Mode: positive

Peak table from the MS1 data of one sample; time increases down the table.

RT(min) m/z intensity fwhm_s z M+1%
1.40 469.967 7.1e0 4 - -
1.40 514.134 4.1e0 5 - -
1.40 134.049 1.4e1 3 - -
1.41 191.026 1.4e1 3 - -
1.42 158.968 2.7e1 2 - -
1.42 339.958 4.1e0 6 - -
1.43 104.057 2.9e1 4 - -
1.43 134.044 9.5e0 5 - -
1.44 147.085 4.1e0 4 - -
1.45 155.006 1.4e1 6 - -
1.46 185.956 1.2e1 5 - -
1.47 102.097 1.9e1 29 - -
1.47 148.062 1.2e1 6 - -
1.48 452.995 2.5e1 3 - -
1.48 142.022 9.6e0 2 - -
1.48 485.044 8.1e0 5 - -
1.48 106.053 6.1e0 3 - -
1.49 187.030 3.0e1 4 - -
1.49 338.199 2.7e1 2 - -
1.49 435.990 1.7e1 5 - -
1.49 445.991 1.2e1 5 - -
1.49 305.990 6.1e0 3 - -
1.49 229.984 5.1e0 7 - -
1.50 381.094 1.5e1 3 - -
1.50 322.587 1.3e1 4 - -
1.51 440.000 3.4e1 2 - -
1.51 201.963 3.0e1 7 - -
1.52 263.968 2.5e1 3 - -
1.52 292.966 9.1e0 5 - -
1.52 150.083 6.6e0 3 - -
1.53 385.091 5.1e0 7 - -
1.54 116.075 5.1e0 2 - -
1.55 114.973 9.5e0 2 - -
1.55 117.936 7.0e0 3 - -
1.56 128.955 1.9e1 5 - -
1.58 256.141 2.0e1 5 - -
1.59 139.016 2.0e1 4 - -
1.59 381.084 1.2e1 6 - -
1.60 145.969 9.9e0 4 - -
1.60 243.012 4.1e0 4 - -
